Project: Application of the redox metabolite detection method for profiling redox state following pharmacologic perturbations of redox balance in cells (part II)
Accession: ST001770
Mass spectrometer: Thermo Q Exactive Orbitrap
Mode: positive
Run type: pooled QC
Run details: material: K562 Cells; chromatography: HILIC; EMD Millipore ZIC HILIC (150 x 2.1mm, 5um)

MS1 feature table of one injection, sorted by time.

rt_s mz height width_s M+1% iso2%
44 128.070 4.8e4 53 - -
44 235.180 4.0e4 17 - -
44 506.420 3.7e4 12 - -
44 710.590 3.6e4 9 - -
46 399.394 5.8e4 24 - -
46 182.190 4.6e4 37 - -
46 214.180 4.5e4 18 - -
46 445.119 3.6e4 12 - -
47 210.181 2.2e5 28 - -
47 201.159 3.7e4 41 - -
49 131.118 4.9e4 18 - -
49 180.102 4.3e4 40 - -
49 424.362 4.0e4 37 - -
49 123.080 3.7e4 9 - -
49 139.075 3.6e4 7 - -
50 247.884 6.6e4 26 - -
50 663.451 4.6e4 19 - -
50 230.175 4.6e4 26 - -
50 252.123 4.4e4 49 - -
50 174.992 4.0e4 33 - -
50 124.082 3.8e4 22 - -
50 166.107 3.5e4 16 - -
50 372.101 3.4e4 13 - -
52 262.180 5.5e4 25 - -
52 516.389 4.1e4 15 - -
52 130.164 4.0e4 16 - -
52 185.153 3.9e4 13 - -
52 123.941 3.7e4 10 - -
52 400.096 3.6e4 16 - -
52 432.237 3.6e4 13 - -
52 317.279 3.6e4 9 - -
53 107.967 7.4e4 28 - -
53 476.198 4.2e4 43 - -
53 183.138 4.1e4 22 - -
53 159.157 3.8e4 28 - -
53 294.227 3.8e4 18 - -
53 183.101 3.6e4 25 - -
55 710.590 4.5e4 9 - -
55 458.347 4.5e4 21 - -
55 306.299 4.2e4 34 - -
55 126.091 4.1e4 34 - -
55 284.814 4.0e4 14 - -
55 91.054 3.9e4 28 - -
55 202.144 3.8e4 10 - -
55 157.122 3.8e4 21 - -
56 150.112 1.7e5 7 - -
58 257.152 7.0e4 63 - -
58 200.164 4.3e4 25 - -
58 150.026 4.2e4 32 - -
58 235.180 3.7e4 7 - -
59 162.907 1.6e5 46 - -
59 224.881 1.2e5 49 - -
59 98.984 5.1e4 30 - -
59 269.866 4.9e4 18 - -
59 365.206 3.8e4 26 - -
59 330.845 3.6e4 12 - -
61 373.994 5.3e4 19 - -
61 101.060 4.4e4 44 - -
61 194.154 3.5e4 22 - -
63 184.889 2.4e5 49 - -
63 262.143 3.7e4 17 - -
65 200.863 9.0e4 35 - -
65 240.855 5.3e4 52 - -
65 142.086 5.2e4 31 - -
65 180.159 3.8e4 8 - -
65 270.315 3.7e4 16 - -
67 74.114 1.8e5 28 - -
67 339.311 4.6e4 9 - -
67 74.104 4.5e4 21 - -
67 194.140 4.0e4 54 - -
67 112.112 3.7e4 40 - -
70 149.013 4.7e4 20 - -
70 136.112 4.1e4 47 - -
72 268.103 6.6e4 24 - -
72 204.087 5.0e4 15 - -
72 489.303 5.0e4 15 - -
72 84.044 4.4e4 11 - -
74 207.174 5.7e4 28 - -
74 125.096 4.2e4 22 - -
76 74.101 5.5e4 24 - -
76 383.217 4.7e4 24 - -
76 213.159 4.3e4 9 - -
76 280.104 4.3e4 15 - -
76 376.059 4.1e4 15 - -
78 138.102 4.1e5 39 11 -
78 324.216 6.7e4 28 - -
78 256.058 4.5e4 11 - -
78 131.118 4.2e4 17 - -
78 172.097 3.6e4 9 - -
78 215.076 3.6e4 17 - -
78 378.357 3.5e4 24 - -
78 411.178 3.5e4 11 - -
78 252.025 3.5e4 9 - -
78 310.310 3.4e4 11 - -
81 74.103 5.4e4 13 - -
81 342.299 4.5e4 22 - -
83 82.014 4.8e4 13 - -
83 126.128 4.5e4 13 - -
83 569.417 4.4e4 17 - -
83 76.103 4.2e4 20 - -
83 183.101 3.6e4 9 - -
83 306.826 3.5e4 15 - -
85 186.944 5.1e4 31 - -
85 357.282 4.8e4 11 - -
85 472.339 4.3e4 20 - -
85 146.925 4.2e4 15 - -
85 214.252 3.9e4 13 - -
85 230.174 3.7e4 13 - -
85 322.294 3.5e4 11 - -
87 74.079 1.2e5 15 - -
87 242.284 6.5e4 26 - -
87 183.162 5.1e4 9 - -
87 238.180 4.8e4 24 - -
87 261.120 4.2e4 11 - -
87 97.991 4.1e4 11 - -
87 223.063 3.9e4 15 - -
87 336.325 3.9e4 17 - -
87 161.165 3.7e4 11 - -
87 361.365 3.5e4 11 - -
89 250.891 1.3e5 33 - -
89 274.910 1.1e5 33 - -
89 296.051 6.6e4 34 - -
89 155.106 6.6e4 17 - -
89 150.127 5.8e4 11 - -
89 368.424 5.4e4 15 - -
89 257.153 5.3e4 15 - -
89 220.133 4.9e4 9 - -
89 340.881 4.9e4 17 - -
89 446.347 4.7e4 20 - -
89 283.174 4.7e4 20 - -
89 215.157 4.5e4 13 - -
89 194.140 4.3e4 13 - -
89 177.054 4.2e4 9 - -
89 468.298 3.9e4 9 - -
89 186.912 3.7e4 9 - -
89 185.153 3.7e4 9 - -
89 411.178 3.6e4 9 - -
91 143.039 6.2e4 15 - -
91 290.883 6.0e4 31 - -
91 429.278 5.5e4 15 - -
91 399.346 4.7e4 22 - -
91 352.320 3.6e4 9 - -
96 74.099 4.3e5 9 - -
98 520.508 4.6e5 9 - -
98 605.548 3.8e5 9 - -
98 882.597 3.3e5 9 - -
100 92.954 4.4e5 6 - -
100 858.595 4.3e5 9 - -
100 89.837 4.2e5 11 - -
100 92.952 4.0e5 9 - -
100 87.623 4.0e5 15 - -
100 89.842 4.0e5 11 - -
100 89.840 3.7e5 9 - -
100 854.566 3.6e5 11 - -
100 796.580 3.6e5 13 - -
100 700.524 3.2e5 13 - -
100 674.509 3.1e5 11 - -
100 738.503 3.1e5 13 - -
100 800.649 2.7e5 11 - -
100 190.145 2.4e5 13 - -
100 86.950 2.3e5 13 - -
100 82.731 2.2e5 13 - -
100 81.616 2.2e5 11 - -
100 87.174 2.1e5 11 - -
100 89.952 2.1e5 9 - -
100 82.730 2.1e5 11 - -
102 838.625 4.7e5 17 - -
102 84.730 4.6e5 13 - -
102 758.219 4.6e5 11 - -
102 537.164 4.5e5 11 - -
102 764.555 4.1e5 11 - -
102 868.568 3.8e5 9 - -
102 82.955 3.7e5 13 - -
102 87.175 3.4e5 11 - -
102 700.569 3.1e5 13 - -
102 86.951 2.9e5 11 - -
102 82.953 2.7e5 9 - -
102 87.621 2.4e5 13 - -
102 399.249 2.0e5 19 - -
104 814.683 4.6e5 23 - -
104 78.174 4.1e5 17 - -
104 78.173 3.6e5 15 - -
104 125.000 3.3e5 13 - -
104 650.437 3.1e5 9 - -
104 371.100 2.7e5 9 - -
107 332.206 4.1e5 9 - -
107 460.268 4.0e5 17 - -
107 432.237 3.8e5 13 - -
107 401.340 3.3e5 15 - -
107 446.991 2.5e5 9 - -
107 461.271 2.2e5 13 - -
109 474.009 4.8e5 11 - -
109 415.210 4.7e5 15 - -
109 456.052 4.2e5 9 - -
109 459.992 3.9e5 6 - -
109 502.040 3.4e5 11 - -
109 585.269 3.1e5 13 - -
109 409.181 2.8e5 15 - -
109 406.999 2.4e5 9 - -
109 728.555 2.4e5 17 - -
109 316.320 2.3e5 19 - -
109 238.227 2.0e5 89 - -
109 360.179 1.7e5 9 - -
109 342.299 1.7e5 17 - -
109 74.079 1.2e5 11 - -
111 345.274 3.7e5 11 - -
111 480.344 2.8e5 15 - -
111 550.385 2.2e5 13 - -
111 466.328 2.1e5 17 - -
111 330.336 2.1e5 21 - -
111 171.138 1.5e5 15 - -
111 510.354 1.4e5 13 - -
113 273.253 1.8e5 11 - -
113 115.123 1.8e5 102 - -
113 508.375 1.6e5 9 - -
113 83.060 1.6e5 11 - -
113 356.351 1.4e5 9 - -
115 482.323 4.6e5 19 - -
115 494.323 4.4e5 17 - -
115 438.297 3.1e5 17 - -
115 191.164 2.7e5 9 - -
115 643.223 2.4e5 15 - -
115 163.075 2.3e5 13 - -
115 454.292 1.8e5 13 - -
115 657.232 1.8e5 15 - -
117 217.107 4.5e5 11 - -
117 371.326 3.1e5 13 - -
117 482.359 3.0e5 19 - -
117 300.289 2.1e5 26 - -
117 211.180 2.0e5 56 - -
117 103.131 1.7e5 67 - -
117 136.021 1.5e5 9 - -
117 241.169 1.3e5 9 - -
119 91.053 3.3e5 11 - -
119 251.185 3.1e5 9 - -
119 184.181 2.7e5 121 - -
119 75.093 1.8e5 47 - -
119 494.141 1.3e5 9 - -
119 796.578 1.3e5 17 - -
119 538.163 1.2e5 26 - -
121 438.169 4.6e5 9 - -
121 532.084 4.4e5 11 - -
121 669.203 4.1e5 13 - -
121 476.305 3.9e5 11 - -
121 379.069 3.3e5 11 - -
121 95.040 2.8e5 9 - -
121 468.308 2.4e5 13 - -
121 537.166 1.5e5 50 - -
124 274.273 2.6e5 17 - -
124 495.378 2.1e5 9 - -
124 725.556 2.0e5 28 - -
124 432.309 1.8e5 9 - -
124 749.528 1.7e5 9 - -
124 414.299 1.6e5 11 - -
124 728.517 1.5e5 15 - -
124 838.625 1.4e5 15 - -
124 749.616 1.1e5 9 - -
126 226.180 4.8e5 13 - -
126 382.215 2.6e5 9 - -
126 289.247 2.3e5 11 - -
126 149.117 1.1e5 11 - -
126 308.169 1.0e5 9 - -
126 84.732 8.8e4 17 - -
128 138.102 4.8e5 73 - -
128 824.553 1.3e5 17 - -
128 476.394 1.3e5 39 - -
128 183.101 1.1e5 9 - -
128 770.507 9.9e4 20 - -
128 117.091 9.3e4 13 - -
128 119.089 9.2e4 37 - -
128 717.524 6.0e4 9 - -
130 798.538 3.4e5 39 47 -
130 315.263 1.9e5 9 - -
130 462.146 1.3e5 39 - -
130 74.113 9.6e4 56 - -
130 211.199 9.5e4 35 - -
130 791.624 8.9e4 15 - -
130 212.164 8.1e4 9 - -
130 482.272 5.8e4 11 - -
132 123.091 1.8e5 69 - -
132 219.112 1.6e5 9 - -
132 183.149 1.5e5 52 - -
132 142.122 1.5e5 48 - -
132 158.096 1.2e5 39 - -
132 619.161 9.4e4 9 - -
132 172.133 8.4e4 13 - -
132 449.366 7.4e4 33 - -
132 195.185 6.7e4 15 - -
134 601.268 4.3e5 7 - -
134 196.096 2.5e5 9 - -
134 287.232 2.5e5 7 - -
134 202.086 2.0e5 9 - -
134 837.584 9.1e4 9 - -
134 308.205 4.7e4 9 - -
137 454.109 2.7e5 11 - -
139 194.084 2.6e5 33 - -
139 158.117 1.1e5 46 - -
139 312.227 1.0e5 30 - -
139 330.008 6.5e4 30 - -
139 285.946 5.6e4 9 - -
139 102.091 5.4e4 26 - -
139 308.206 5.0e4 9 - -
141 212.149 1.9e5 13 - -
141 123.040 1.5e5 52 - -
141 245.953 1.2e5 11 - -
141 192.138 1.1e5 41 - -
141 177.113 1.1e5 39 - -
141 169.170 6.9e4 9 - -
141 272.112 6.7e4 11 - -
141 308.069 6.6e4 17 - -
141 168.157 5.9e4 22 - -
141 75.103 5.1e4 22 - -
141 569.418 5.0e4 9 - -
143 158.165 1.6e5 45 - -
143 140.126 1.1e5 28 - -
143 296.135 9.7e4 9 - -
143 169.133 9.2e4 22 - -
143 203.183 8.3e4 33 - -
143 465.376 7.4e4 24 - -
143 252.996 6.5e4 30 - -
143 526.431 5.4e4 9 - -
143 289.273 4.6e4 11 - -
145 267.144 9.9e4 15 - -
145 124.112 6.6e4 17 - -
145 121.039 6.3e4 13 - -
145 89.107 6.2e4 13 - -
145 336.325 5.4e4 9 - -
145 132.065 4.8e4 13 - -
147 119.085 1.3e5 45 - -
147 132.102 8.2e4 26 - -
147 285.181 5.7e4 17 - -
147 113.060 5.1e4 11 - -
147 144.065 5.0e4 17 - -
147 188.128 4.9e4 9 - -
150 127.039 2.3e5 13 - -
150 197.081 1.4e5 9 - -
150 125.107 1.1e5 20 - -
150 383.399 9.4e4 28 - -
150 235.169 9.4e4 35 - -
150 167.081 6.0e4 9 - -
150 151.112 5.9e4 22 - -
150 185.201 5.5e4 22 - -
150 172.097 5.5e4 24 - -
150 158.137 5.2e4 17 - -
150 310.310 4.0e4 9 - -
152 181.026 2.2e5 11 - -
154 358.294 7.0e4 26 - -
154 207.159 6.1e4 22 - -
154 138.091 6.1e4 11 - -
156 141.138 2.0e5 95 - -
156 219.174 1.2e5 43 - -
156 189.098 1.2e5 11 - -
156 147.168 1.1e5 28 - -
156 474.378 8.6e4 22 - -
156 195.101 7.4e4 20 - -
156 91.054 6.6e4 15 - -
156 358.201 5.7e4 9 - -
156 434.334 5.5e4 13 - -
156 149.117 5.3e4 17 - -
156 76.039 5.2e4 11 - -
156 308.206 4.1e4 9 - -
156 193.159 3.9e4 9 - -
158 173.201 2.3e5 104 - -
158 93.037 1.9e5 9 - -
158 125.071 1.5e5 52 - -
158 459.415 1.3e5 30 - -
158 532.439 1.0e5 39 - -
158 186.196 9.1e4 37 - -
158 432.387 8.2e4 26 - -
158 195.185 7.7e4 13 - -
158 415.210 7.2e4 22 - -
158 283.175 6.2e4 9 - -
158 146.154 5.1e4 9 - -
160 355.062 4.3e5 19 - -
160 196.154 2.6e5 11 - -
160 89.060 1.8e5 13 - -
160 515.169 1.6e5 41 - -
160 260.185 1.5e5 17 - -
160 240.142 1.4e5 24 - -
160 193.094 8.1e4 24 - -
160 289.248 6.9e4 9 - -
160 350.326 6.5e4 15 - -
160 399.346 6.3e4 13 - -
160 280.175 5.8e4 15 - -
160 230.175 5.5e4 9 - -
160 107.070 5.2e4 9 - -
160 167.106 4.7e4 22 - -
163 170.045 1.5e5 9 - -
163 431.035 1.4e5 15 - -
163 304.247 1.2e5 39 - -
163 250.999 1.2e5 43 - -
163 402.357 1.0e5 30 - -
163 193.170 9.4e4 11 - -
163 286.212 8.6e4 15 - -
163 447.347 7.7e4 13 - -
163 812.669 5.7e4 9 - -
165 304.299 1.8e5 32 - -
165 333.334 1.7e5 30 - -
165 538.163 1.0e5 20 - -
165 147.091 1.0e5 52 - -
